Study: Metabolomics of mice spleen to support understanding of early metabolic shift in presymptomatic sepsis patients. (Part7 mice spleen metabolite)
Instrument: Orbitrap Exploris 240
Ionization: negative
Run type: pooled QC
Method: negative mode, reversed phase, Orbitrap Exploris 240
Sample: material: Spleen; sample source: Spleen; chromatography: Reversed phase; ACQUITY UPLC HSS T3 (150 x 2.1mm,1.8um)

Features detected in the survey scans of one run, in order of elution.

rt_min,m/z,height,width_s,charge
5.24,286.026,2.3e5,3,-
5.24,287.034,2.2e5,3,-
5.24,277.005,1.9e5,3,-
5.24,288.120,1.8e5,3,-
5.24,312.982,1.5e5,3,-
5.24,351.116,1.4e5,3,-
5.24,275.997,1.4e5,3,-
5.24,143.119,1.0e5,3,-
5.24,303.078,9.6e4,3,-
5.24,315.968,9.4e4,3,-
5.24,334.980,9.0e4,3,-
5.24,389.990,8.8e4,3,-
5.24,255.096,8.5e4,3,-
5.24,314.978,8.2e4,3,-
5.24,432.964,7.8e4,3,-
5.24,400.019,7.6e4,3,-
5.24,330.036,7.4e4,3,-
5.24,355.235,7.2e4,3,1
5.24,188.106,6.0e4,3,-
5.24,309.979,5.7e4,3,-
5.24,373.209,5.6e4,3,-
5.24,371.985,5.5e4,3,-
5.25,454.206,3.5e5,3,-
5.25,302.066,2.9e5,3,-
5.25,371.071,2.1e5,3,-
5.25,449.215,1.2e5,3,-
5.25,742.321,1.1e5,3,-
5.25,257.078,8.6e4,3,-
5.25,304.063,8.2e4,3,-
5.25,293.055,6.5e4,3,-
5.26,412.020,3.2e5,3,1
5.26,411.012,2.7e5,4,-
5.26,329.085,2.2e5,3,-
5.26,343.198,1.5e5,3,-
5.26,334.077,1.5e5,3,-
5.26,725.846,1.3e5,3,2
5.26,366.014,9.4e4,3,-
5.26,401.990,7.7e4,3,-
5.26,511.945,7.3e4,3,-
5.26,392.951,6.0e4,3,-
5.28,400.983,1.3e5,4,-
5.28,362.042,1.3e5,3,-
5.28,390.954,1.2e5,4,-
5.28,380.031,7.5e4,3,-
5.28,352.013,7.4e4,3,-
5.29,215.868,2.7e5,3,-
5.29,125.873,2.2e5,4,-
5.29,137.899,1.9e5,5,-
5.29,346.162,1.7e5,3,-
5.29,229.874,1.7e5,17,-
5.29,217.866,1.7e5,3,-
5.29,127.870,1.5e5,4,-
5.29,908.475,1.3e5,3,1
5.29,211.918,1.1e5,4,-
5.29,197.902,1.0e5,16,-
5.29,221.842,7.6e4,19,-
5.29,249.136,7.4e4,3,-
5.29,205.840,6.2e4,3,-
5.29,123.902,6.1e4,4,-
5.30,344.183,3.7e5,3,-
5.30,375.969,2.3e5,3,-
5.30,396.026,2.3e5,3,-
5.30,385.998,2.2e5,3,-
5.30,331.178,2.2e5,3,-
5.30,377.965,1.5e5,3,-
5.30,387.994,7.5e4,3,-
5.31,233.097,3.7e5,3,-
5.31,659.301,2.6e5,3,1
5.31,357.961,1.5e5,3,-
5.31,321.985,1.1e5,3,-
5.31,332.014,7.7e4,3,-
5.31,418.021,6.2e4,3,-
5.32,315.065,4.7e5,3,1
5.32,341.013,4.6e5,3,1
5.32,305.036,4.3e5,3,1
5.32,89.024,3.3e5,11,-
5.32,314.057,2.3e5,3,-
5.32,460.995,1.7e5,3,-
5.32,331.109,1.5e5,3,-
5.32,356.068,1.3e5,3,-
5.32,358.067,1.2e5,3,-
5.32,329.133,1.2e5,3,-
5.32,365.135,1.1e5,3,-
5.32,304.028,1.1e5,3,-
5.32,216.137,1.1e5,3,-
5.32,368.032,9.7e4,3,-
5.32,364.019,9.0e4,3,-
5.32,348.038,8.8e4,3,-
5.32,349.120,8.6e4,3,-
5.32,383.052,8.3e4,3,-
5.32,359.230,8.1e4,3,-
5.32,428.050,7.7e4,3,-
5.32,171.150,7.7e4,3,-
5.32,315.168,6.9e4,3,-
5.32,472.996,6.8e4,3,-
5.32,450.967,6.8e4,3,-
5.33,597.211,8.2e4,3,-
5.33,485.183,6.1e4,3,-
5.34,213.088,2.2e5,3,-
5.34,397.061,1.1e5,3,-
5.34,308.102,1.1e5,3,-
5.34,332.147,8.8e4,3,-
5.34,386.118,6.8e4,3,-
5.34,395.205,5.8e4,3,-
5.35,389.168,4.7e5,3,1
5.35,295.094,4.2e5,3,-
5.35,357.214,3.6e5,3,-
5.35,444.002,3.4e5,3,-
5.35,488.999,2.7e5,3,-
5.35,469.949,2.2e5,3,-
5.35,277.083,2.0e5,3,-
5.35,478.971,1.9e5,3,1
5.35,468.942,1.8e5,3,-
5.35,589.932,1.7e5,3,-
5.35,485.005,1.6e5,3,-
5.35,433.973,1.6e5,3,-
5.35,290.118,1.5e5,3,-
5.35,774.448,1.5e5,3,2
5.35,381.155,1.4e5,3,-
5.35,471.946,1.3e5,3,-
5.35,387.189,1.2e5,3,-
5.35,131.035,1.1e5,3,-
5.35,316.152,1.1e5,3,-
5.35,412.064,1.0e5,3,-
5.35,460.045,1.0e5,3,-
5.35,459.171,1.0e5,3,-
5.35,470.938,1.0e5,3,-
5.35,366.167,8.0e4,2,-
5.35,459.997,7.7e4,3,-
5.35,302.135,7.7e4,4,-
5.35,374.157,7.5e4,3,-
5.35,528.953,6.5e4,3,-
5.35,484.937,5.8e4,3,-
5.35,494.966,5.7e4,3,-
5.35,450.249,5.6e4,3,-
5.35,435.970,5.5e4,3,-
5.36,406.123,4.9e5,3,-
5.36,780.402,3.2e5,3,1
5.36,532.264,2.4e5,3,1
5.36,392.055,2.2e5,3,1
5.36,403.097,1.9e5,3,-
5.36,578.270,1.6e5,3,-
5.36,416.995,1.2e5,3,-
5.36,355.126,9.4e4,3,-
5.36,418.002,9.3e4,3,-
5.36,382.027,8.0e4,3,-
5.36,418.992,7.3e4,3,-
5.36,371.266,6.3e4,3,-
5.36,429.021,5.7e4,3,-
5.37,538.239,4.4e5,3,1
5.37,437.053,3.2e5,3,1
5.37,427.024,2.2e5,3,-
5.37,534.226,1.3e5,2,1
5.37,330.167,1.1e5,3,-
5.37,387.225,1.0e5,3,-
5.37,563.747,9.9e4,3,1
5.37,350.183,9.2e4,3,-
5.37,445.150,5.7e4,3,-
5.39,312.095,3.4e5,3,-
5.39,301.131,2.8e5,3,-
5.39,302.066,2.1e5,3,-
5.39,411.012,9.1e4,2,-
5.39,390.954,7.7e4,3,-
5.39,329.085,5.7e4,3,-
5.40,346.162,2.3e5,3,-
5.40,180.973,1.5e5,9,-
5.40,515.247,1.5e5,3,-
5.40,177.957,1.4e5,10,-
5.40,364.199,1.4e5,3,-
5.40,400.983,9.0e4,3,-
5.40,493.219,8.5e4,3,-
5.40,571.235,7.9e4,3,-
5.40,437.089,7.7e4,3,-
5.40,522.753,7.5e4,3,2
5.40,92.920,6.5e4,15,-
5.40,258.916,6.3e4,6,-
5.41,125.873,3.7e5,5,-
5.41,221.947,3.1e5,27,1
5.41,336.859,2.6e5,19,1
5.41,136.910,2.5e5,9,-
5.41,229.874,2.2e5,7,-
5.41,137.899,2.2e5,5,-
5.41,126.881,2.2e5,9,-
5.41,239.903,2.1e5,9,-
5.41,180.900,2.1e5,9,-
5.41,170.871,1.9e5,9,-
5.41,128.878,1.6e5,9,-
5.41,183.848,1.3e5,9,-
5.41,172.868,1.2e5,9,-
5.41,256.955,1.2e5,9,-
5.41,819.427,1.1e5,3,-
5.41,307.856,1.0e5,15,-
5.41,326.830,8.7e4,9,-
5.41,257.914,8.5e4,8,-
5.41,185.845,7.8e4,9,-
5.41,182.897,7.6e4,9,-
5.41,238.858,7.6e4,7,-
5.41,248.887,7.6e4,6,-
5.41,231.871,7.5e4,8,-
5.41,167.928,7.0e4,8,-
